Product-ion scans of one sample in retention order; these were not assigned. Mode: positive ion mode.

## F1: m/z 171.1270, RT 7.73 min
109.102 / 100
67.053 / 23
93.069 / 19
107.088 / 18
69.070 / 15
91.055 / 13
81.070 / 7
77.041 / 6
95.084 / 6
110.102 / 6
79.056 / 6
135.116 / 6
105.070 / 4
97.064 / 3

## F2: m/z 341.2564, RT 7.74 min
109.102 / 100
153.128 / 77
135.116 / 20
171.139 / 19
110.105 / 8
154.132 / 6
107.087 / 6
95.085 / 4
93.074 / 3

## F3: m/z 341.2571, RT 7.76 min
109.101 / 100
153.128 / 83
135.117 / 27
171.138 / 21
154.130 / 10
110.104 / 8
93.069 / 6

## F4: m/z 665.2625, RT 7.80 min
261.077 / 100
97.028 / 33
167.034 / 33
147.043 / 32
279.088 / 30
207.139 / 17
262.076 / 14
215.065 / 10
280.090 / 10
484.049 / 8
121.043 / 6
208.142 / 6
177.054 / 6
261.183 / 5

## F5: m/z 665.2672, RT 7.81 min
261.076 / 100
97.028 / 40
147.043 / 34
167.033 / 30
279.081 / 29
207.139 / 18
262.073 / 16
243.072 / 8
177.050 / 7
167.071 / 7
147.109 / 6
215.075 / 5
148.045 / 5
168.035 / 5
445.305 / 5
189.135 / 4

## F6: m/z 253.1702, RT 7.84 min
235.169 / 100
133.101 / 75
119.087 / 66
175.148 / 58
217.159 / 43
189.163 / 40
107.087 / 39
131.087 / 38
105.070 / 37
93.070 / 34
173.132 / 32
95.086 / 30
121.101 / 28
91.053 / 27
157.100 / 27
97.063 / 26
147.118 / 25
81.070 / 25
199.148 / 22
161.095 / 21
145.104 / 19
109.064 / 19

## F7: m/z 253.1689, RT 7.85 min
235.170 / 100
133.101 / 90
119.085 / 80
175.147 / 70
131.085 / 63
105.070 / 54
189.165 / 52
217.160 / 50
107.087 / 50
91.055 / 48
93.071 / 47
147.117 / 46
95.085 / 41
97.063 / 36
157.103 / 32
125.096 / 30
145.101 / 28
173.135 / 27
121.101 / 27
79.054 / 26
135.115 / 25
81.071 / 24

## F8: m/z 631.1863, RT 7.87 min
149.096 / 100
303.052 / 82
167.107 / 75
81.069 / 32
329.163 / 28
293.138 / 24
311.149 / 20
150.100 / 14
304.060 / 11
330.159 / 7
121.103 / 5
294.139 / 5
111.043 / 5
168.104 / 4
79.054 / 4
82.050 / 4
147.041 / 4
312.155 / 4
139.117 / 3
127.040 / 3
97.028 / 3
275.175 / 3

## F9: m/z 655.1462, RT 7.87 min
317.065 / 100
177.058 / 34
331.085 / 19
318.072 / 18
339.104 / 8
178.056 / 7
332.087 / 7
319.077 / 4
317.196 / 4
333.079 / 4
332.146 / 3
309.103 / 3

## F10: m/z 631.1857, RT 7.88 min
149.097 / 100
303.051 / 89
167.107 / 71
329.161 / 32
81.070 / 30
311.151 / 21
293.145 / 17
150.098 / 16
121.101 / 15
304.050 / 14
168.112 / 11
312.150 / 8
330.160 / 8
145.050 / 5
139.114 / 4
237.078 / 3
91.069 / 3
127.040 / 3

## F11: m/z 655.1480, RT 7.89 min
317.066 / 100
177.057 / 26
318.071 / 21
331.081 / 7
339.115 / 7

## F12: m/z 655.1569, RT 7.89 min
317.068 / 100
177.055 / 23
318.072 / 12
331.083 / 6
655.165 / 5
339.103 / 4
147.046 / 4
332.087 / 4
321.107 / 4
317.248 / 3

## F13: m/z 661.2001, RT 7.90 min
333.063 / 100
149.097 / 78
167.106 / 51
311.141 / 24
81.070 / 20
334.073 / 13
329.163 / 11
150.100 / 11
168.116 / 10
293.135 / 9
330.166 / 7
333.267 / 6
97.050 / 5
93.067 / 5

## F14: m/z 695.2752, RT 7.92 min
291.087 / 100
177.055 / 94
167.035 / 71
309.097 / 38
97.029 / 30
207.139 / 23
292.098 / 14
178.053 / 13
245.078 / 11
310.091 / 10
263.077 / 8
168.045 / 7
339.111 / 7
147.963 / 4
208.164 / 4
225.150 / 3
237.180 / 3

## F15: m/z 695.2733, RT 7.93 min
177.054 / 100
167.034 / 98
291.088 / 97
309.101 / 48
97.029 / 29
207.139 / 24
292.091 / 15
245.085 / 10
178.056 / 9
310.103 / 9
273.074 / 6
168.034 / 6
293.081 / 4
149.095 / 4
208.144 / 3

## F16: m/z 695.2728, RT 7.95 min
291.087 / 100
167.035 / 76
177.056 / 69
309.098 / 35
97.029 / 26
207.137 / 24
292.095 / 12
245.081 / 10
178.057 / 8
273.076 / 7
310.101 / 7
168.038 / 6
208.140 / 4

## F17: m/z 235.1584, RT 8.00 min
161.097 / 100
146.072 / 12
162.100 / 11
133.102 / 9
135.081 / 5
107.086 / 4
105.070 / 4
175.116 / 4
160.086 / 3
93.070 / 3
119.085 / 3

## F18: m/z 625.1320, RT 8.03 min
317.068 / 100
147.041 / 29
318.066 / 18
177.056 / 8
300.092 / 5
318.187 / 5
321.227 / 5

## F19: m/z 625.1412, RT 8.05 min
317.066 / 100
318.070 / 21
147.045 / 18
177.057 / 6
309.139 / 5
291.079 / 5

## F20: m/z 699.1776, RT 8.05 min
331.082 / 100
207.065 / 21
332.086 / 14
699.168 / 7
177.054 / 7
97.026 / 5
175.041 / 4
208.074 / 4
369.116 / 4
167.034 / 3

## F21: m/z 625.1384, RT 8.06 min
317.068 / 100
147.046 / 19
318.070 / 19
163.038 / 8
177.050 / 5
325.111 / 5
319.064 / 4

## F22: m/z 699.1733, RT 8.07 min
331.084 / 100
207.069 / 28
332.094 / 22
177.051 / 8
351.119 / 5
369.121 / 5
167.036 / 4
493.135 / 4
339.105 / 4

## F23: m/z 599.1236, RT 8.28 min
333.063 / 100
249.073 / 23
105.036 / 22
334.059 / 19
267.086 / 9
127.037 / 8
198.250 / 6
145.050 / 5
250.083 / 5
333.209 / 4
335.072 / 4

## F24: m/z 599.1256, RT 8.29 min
333.062 / 100
105.035 / 33
249.080 / 23
334.059 / 10
81.029 / 8
109.026 / 7
145.050 / 7
165.086 / 5
127.043 / 5
267.086 / 5
271.203 / 4
311.140 / 4
405.741 / 4
430.239 / 4

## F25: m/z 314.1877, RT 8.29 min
175.149 / 100
119.085 / 30
147.116 / 17
161.134 / 15
176.149 / 15
217.161 / 15
173.133 / 12
133.102 / 11
157.103 / 8
105.068 / 8
174.138 / 8
219.141 / 8
135.117 / 7
81.071 / 7
237.144 / 7
117.075 / 7
199.147 / 7
94.070 / 7
143.093 / 7
93.070 / 7
95.086 / 7
159.113 / 7

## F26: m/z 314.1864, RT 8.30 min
175.149 / 100
119.085 / 45
133.102 / 25
173.133 / 23
161.130 / 20
217.164 / 19
131.085 / 19
161.096 / 18
219.137 / 17
199.150 / 15
176.153 / 15
147.119 / 12
175.203 / 12
105.068 / 11
91.052 / 8
175.110 / 8
117.071 / 8
107.082 / 7
174.152 / 7
221.139 / 7
81.068 / 7
218.165 / 7

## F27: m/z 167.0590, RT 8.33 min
91.055 / 100
77.038 / 69
93.070 / 49
95.048 / 11
121.067 / 11
79.057 / 9
105.046 / 7
92.060 / 7
103.055 / 6
65.037 / 6
94.074 / 6
67.053 / 5
104.059 / 5
78.044 / 5
109.063 / 5
81.033 / 4
111.087 / 4
131.055 / 3
95.011 / 3

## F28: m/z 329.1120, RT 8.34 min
167.070 / 100
121.064 / 78
93.070 / 47
149.061 / 44
91.054 / 12
85.028 / 9
77.039 / 7
150.060 / 6
168.077 / 5
122.068 / 5
127.036 / 4
94.075 / 4
81.037 / 4
139.077 / 4
99.047 / 3

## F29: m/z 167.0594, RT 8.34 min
77.038 / 100
91.055 / 86
93.070 / 57
95.049 / 14
78.044 / 12
121.066 / 12
105.045 / 12
81.034 / 10
92.057 / 10
79.055 / 9
103.054 / 6
65.038 / 5
94.074 / 4
109.062 / 4
67.055 / 4
95.011 / 3

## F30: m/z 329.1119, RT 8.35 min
167.071 / 100
121.066 / 77
149.061 / 52
93.070 / 37
85.027 / 13
168.075 / 12
69.033 / 8
91.054 / 7
122.072 / 6
77.038 / 5
150.060 / 5
79.055 / 4
139.075 / 4
97.026 / 4
99.043 / 3

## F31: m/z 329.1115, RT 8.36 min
167.071 / 100
121.066 / 80
149.060 / 54
93.070 / 45
168.073 / 12
91.055 / 10
85.028 / 9
122.069 / 8
150.064 / 6
127.040 / 5
77.038 / 5
139.075 / 4
81.035 / 4
69.035 / 4
97.028 / 4
95.086 / 3

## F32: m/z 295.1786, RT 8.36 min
131.049 / 100
119.084 / 35
217.160 / 24
121.065 / 22
175.148 / 21
133.102 / 21
105.069 / 20
103.055 / 18
131.082 / 17
149.060 / 16
161.099 / 15
173.137 / 15
91.052 / 14
157.101 / 11
199.148 / 11
107.083 / 9
189.163 / 9
129.068 / 8
175.111 / 7
143.084 / 7
147.115 / 7
145.100 / 7

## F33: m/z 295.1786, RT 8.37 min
131.050 / 100
119.084 / 46
175.147 / 40
217.158 / 35
131.086 / 27
149.061 / 27
121.065 / 26
143.087 / 21
103.056 / 17
199.151 / 17
173.135 / 16
133.100 / 15
91.055 / 15
117.069 / 14
161.096 / 13
105.071 / 13
157.103 / 13
189.167 / 12
93.070 / 11
129.072 / 10
145.101 / 9
218.158 / 9

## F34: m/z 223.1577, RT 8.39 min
205.159 / 100
145.103 / 19
107.085 / 19
190.133 / 18
135.082 / 17
187.150 / 17
206.161 / 15
119.086 / 14
123.078 / 13
133.099 / 13
93.069 / 12
95.082 / 11
121.100 / 11
137.097 / 10
149.095 / 9
150.102 / 9
175.108 / 9
83.050 / 8
67.052 / 8
163.116 / 7
159.115 / 7
91.055 / 7

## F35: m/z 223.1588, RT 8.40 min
205.160 / 100
145.102 / 24
135.079 / 23
206.161 / 19
187.147 / 17
107.087 / 13
123.079 / 11
121.102 / 11
175.111 / 10
149.097 / 10
95.089 / 10
83.047 / 8
105.068 / 8
109.102 / 8
172.124 / 8
69.069 / 8
93.068 / 8
121.065 / 7
190.139 / 7
109.070 / 7
69.033 / 7
81.070 / 7

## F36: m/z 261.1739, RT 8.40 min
145.101 / 100
105.070 / 78
109.101 / 78
201.164 / 47
159.114 / 46
131.086 / 42
117.071 / 40
81.069 / 27
146.104 / 19
133.105 / 19
107.084 / 17
173.131 / 12
93.070 / 12
119.089 / 12
67.054 / 11
69.071 / 11
106.074 / 9
143.083 / 8
91.055 / 8
79.053 / 7
123.135 / 7
118.073 / 6

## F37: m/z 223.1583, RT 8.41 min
205.159 / 100
135.082 / 20
145.101 / 19
206.161 / 18
107.084 / 17
69.033 / 12
187.149 / 11
121.103 / 11
95.086 / 11
190.135 / 11
175.110 / 10
123.080 / 8
83.049 / 8
119.086 / 7
149.093 / 7
69.071 / 6
172.126 / 6
105.069 / 6
93.070 / 6
147.075 / 6
159.118 / 5
91.051 / 5

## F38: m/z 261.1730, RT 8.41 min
145.101 / 100
105.071 / 87
109.103 / 75
117.070 / 60
201.165 / 47
131.086 / 46
159.116 / 46
81.071 / 40
67.054 / 34
93.071 / 19
133.104 / 19
119.083 / 19
69.070 / 17
146.107 / 14
121.102 / 14
95.085 / 13
106.070 / 11
79.052 / 11
91.054 / 10
173.135 / 10
144.086 / 10
160.120 / 9

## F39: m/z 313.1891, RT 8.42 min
217.158 / 100
189.163 / 43
175.148 / 39
133.100 / 37
119.088 / 35
131.084 / 34
105.069 / 29
199.149 / 25
161.095 / 24
121.099 / 22
117.067 / 20
235.169 / 20
93.068 / 19
145.103 / 19
157.100 / 18
135.118 / 18
175.114 / 18
173.133 / 18
95.085 / 17
125.097 / 16
109.098 / 16
91.054 / 15

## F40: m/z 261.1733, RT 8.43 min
145.101 / 100
105.070 / 76
109.103 / 68
201.166 / 49
81.071 / 43
117.070 / 40
159.116 / 38
131.086 / 36
133.099 / 27
67.054 / 21
121.100 / 19
146.105 / 14
129.069 / 14
119.085 / 13
91.053 / 12
93.068 / 12
107.085 / 12
69.069 / 10
110.103 / 10
173.140 / 10
130.079 / 9
79.051 / 8

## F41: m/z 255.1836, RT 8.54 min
159.118 / 100
85.065 / 48
201.164 / 36
135.116 / 30
105.070 / 22
161.133 / 21
119.087 / 19
175.146 / 17
177.161 / 16
107.087 / 16
160.122 / 16
125.097 / 12
95.087 / 11
93.070 / 11
149.132 / 10
219.179 / 10
121.100 / 8
133.101 / 8
131.087 / 7
145.098 / 6
91.053 / 6
86.068 / 6

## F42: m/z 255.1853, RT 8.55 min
159.117 / 100
85.064 / 52
201.164 / 39
135.118 / 24
161.134 / 23
105.070 / 21
175.146 / 20
119.086 / 19
219.173 / 15
125.096 / 14
93.070 / 12
177.164 / 11
133.100 / 11
160.121 / 10
95.087 / 10
145.100 / 9
149.131 / 8
71.049 / 8
121.100 / 8
107.088 / 8
131.085 / 7
177.131 / 6

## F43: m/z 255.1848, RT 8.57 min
159.118 / 100
85.065 / 54
201.165 / 32
135.117 / 21
161.133 / 19
105.071 / 18
175.150 / 14
219.174 / 14
177.165 / 13
119.087 / 12
125.096 / 11
160.122 / 10
107.085 / 10
93.070 / 10
95.085 / 9
145.102 / 8
133.103 / 8
149.132 / 8
131.085 / 7
121.103 / 6
202.169 / 5
71.049 / 5

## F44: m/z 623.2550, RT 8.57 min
97.028 / 100
207.138 / 66
237.076 / 21
219.066 / 17
208.147 / 12
189.125 / 7
98.030 / 7
149.100 / 7
135.114 / 7
161.131 / 5
113.067 / 5
225.149 / 5
381.116 / 4
238.081 / 4
237.140 / 4
99.087 / 3
95.085 / 3
123.079 / 3

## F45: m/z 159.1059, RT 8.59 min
129.068 / 100
105.070 / 94
131.086 / 61
144.094 / 44
130.078 / 43
91.054 / 43
115.055 / 40
117.069 / 31
119.085 / 28
142.079 / 23
128.061 / 15
103.052 / 13
143.085 / 13
67.055 / 10
145.097 / 10
116.057 / 10
106.072 / 9
79.053 / 8
92.054 / 8
120.090 / 8
132.089 / 7
77.035 / 7

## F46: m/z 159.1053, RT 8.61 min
129.070 / 100
105.069 / 84
131.087 / 58
119.086 / 39
130.076 / 38
144.096 / 33
117.071 / 31
91.055 / 29
115.055 / 26
116.060 / 19
79.054 / 13
143.082 / 12
103.059 / 10
132.086 / 9
128.058 / 9
118.077 / 6
77.039 / 6
142.079 / 6
106.071 / 5
145.094 / 4
129.116 / 4
92.072 / 4

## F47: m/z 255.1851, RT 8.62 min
159.117 / 100
85.065 / 66
161.133 / 34
201.165 / 30
135.118 / 25
105.070 / 25
119.085 / 23
95.086 / 19
175.149 / 18
125.097 / 14
177.164 / 14
219.177 / 13
107.086 / 13
160.121 / 13
149.133 / 12
93.071 / 11
121.101 / 10
133.102 / 10
145.102 / 9
109.101 / 7
71.050 / 7
131.086 / 7

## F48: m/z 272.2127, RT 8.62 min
159.117 / 100
85.065 / 67
161.131 / 54
201.167 / 40
105.072 / 28
95.083 / 26
175.147 / 21
119.087 / 21
107.082 / 20
219.177 / 19
135.115 / 16
177.167 / 15
160.119 / 14
149.133 / 12
121.104 / 10
81.068 / 9
125.097 / 9
133.102 / 9
202.168 / 8
93.071 / 8
131.089 / 8
162.138 / 8

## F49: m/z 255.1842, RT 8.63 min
159.117 / 100
85.065 / 66
161.133 / 43
201.163 / 30
119.085 / 26
105.070 / 25
135.117 / 24
95.086 / 19
177.164 / 17
175.148 / 17
107.086 / 16
121.101 / 14
133.101 / 13
160.120 / 12
93.070 / 12
125.097 / 11
219.174 / 11
145.101 / 11
149.133 / 10
131.086 / 10
109.101 / 8
71.049 / 8

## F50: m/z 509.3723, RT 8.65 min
219.175 / 100
237.185 / 36
161.132 / 28
220.179 / 19
201.165 / 12
159.116 / 8
238.185 / 4
191.179 / 4
255.200 / 3

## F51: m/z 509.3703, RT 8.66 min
219.176 / 100
237.186 / 46
161.133 / 27
220.180 / 15
201.164 / 12
238.190 / 7
255.198 / 6
159.119 / 5
162.136 / 4

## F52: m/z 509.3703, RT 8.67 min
219.175 / 100
237.185 / 64
161.133 / 20
220.177 / 16
201.163 / 11
238.190 / 9
255.198 / 5
159.115 / 4

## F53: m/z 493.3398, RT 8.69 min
193.159 / 100
239.167 / 94
219.177 / 33
237.186 / 32
194.166 / 15
240.173 / 12
221.155 / 9
175.150 / 7
238.190 / 6
220.180 / 5
159.114 / 4
201.166 / 4
161.135 / 4
255.198 / 3

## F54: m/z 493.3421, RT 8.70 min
193.160 / 100
239.165 / 78
237.185 / 39
219.175 / 25
221.154 / 14
240.171 / 10
194.163 / 9
175.148 / 7
238.191 / 6
220.177 / 6
201.164 / 5
222.154 / 3

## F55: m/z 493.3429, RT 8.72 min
193.160 / 100
239.166 / 79
237.185 / 53
219.176 / 33
240.166 / 15
194.162 / 12
221.154 / 12
238.190 / 8
201.166 / 6
175.149 / 6
220.178 / 5
177.164 / 3

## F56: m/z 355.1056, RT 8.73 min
137.060 / 100
138.064 / 15
149.022 / 10
135.049 / 10
177.051 / 7
173.061 / 7
203.075 / 5
151.060 / 5
174.098 / 4
325.110 / 4
167.102 / 4

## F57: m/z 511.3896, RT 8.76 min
237.185 / 100
219.176 / 55
238.190 / 21
220.177 / 15
255.197 / 11
201.163 / 7
161.128 / 4
256.203 / 3

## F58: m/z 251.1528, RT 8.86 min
159.080 / 100
151.076 / 88
177.090 / 69
131.086 / 43
173.097 / 37
145.101 / 34
215.144 / 31
99.044 / 28
152.079 / 24
123.079 / 21
119.088 / 21
131.049 / 19
175.112 / 18
177.126 / 18
160.083 / 17
133.100 / 17
91.054 / 16
191.141 / 13
107.087 / 12
178.088 / 12
163.081 / 11
219.149 / 10

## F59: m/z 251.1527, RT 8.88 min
151.075 / 100
159.081 / 78
177.093 / 60
173.096 / 44
145.100 / 35
131.085 / 35
99.046 / 16
105.069 / 14
187.112 / 13
187.148 / 12
215.149 / 11
160.083 / 11
178.100 / 10
152.079 / 10
107.086 / 9
135.077 / 9
119.090 / 9
172.087 / 8
149.104 / 8
174.104 / 8
131.049 / 8
163.075 / 8

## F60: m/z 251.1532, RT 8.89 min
151.076 / 100
159.080 / 87
177.093 / 59
173.095 / 39
131.085 / 28
145.103 / 24
215.141 / 18
160.086 / 10
178.093 / 10
131.048 / 10
187.108 / 9
123.081 / 9
149.094 / 9
187.149 / 9
135.081 / 8
105.072 / 8
107.086 / 8
81.068 / 7
119.085 / 7
201.129 / 7
219.140 / 7
152.080 / 7

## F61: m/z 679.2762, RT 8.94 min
291.088 / 100
177.055 / 87
167.034 / 87
309.095 / 34
97.029 / 32
292.091 / 25
191.142 / 23
209.154 / 18
178.061 / 13
245.081 / 10
168.042 / 8
133.098 / 7
310.106 / 7
273.075 / 6
189.090 / 6
137.101 / 6
210.154 / 5
192.151 / 5
339.126 / 5
274.080 / 4
287.159 / 3
340.112 / 3

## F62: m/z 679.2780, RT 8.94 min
291.087 / 100
177.055 / 91
167.034 / 81
309.097 / 47
97.028 / 38
209.155 / 23
191.146 / 22
292.090 / 17
133.101 / 11
245.082 / 10
168.034 / 9
178.059 / 8
310.094 / 7
273.110 / 7
273.075 / 5
98.031 / 4
339.103 / 4
217.083 / 4

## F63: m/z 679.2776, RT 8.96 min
291.087 / 100
177.055 / 91
167.035 / 85
309.098 / 41
97.029 / 34
191.141 / 25
209.154 / 17
292.092 / 16
133.101 / 13
178.059 / 12
245.079 / 10
310.096 / 9
273.074 / 7
168.037 / 7
192.145 / 5
293.096 / 4
339.110 / 3
137.095 / 3

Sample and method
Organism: Eremophila dempsteri
Mass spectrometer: micrOTOF-Q II
Preparation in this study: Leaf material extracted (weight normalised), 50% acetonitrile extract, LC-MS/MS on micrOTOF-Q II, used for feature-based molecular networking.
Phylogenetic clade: h
Material: leaf extract
Setting: eremean
Project: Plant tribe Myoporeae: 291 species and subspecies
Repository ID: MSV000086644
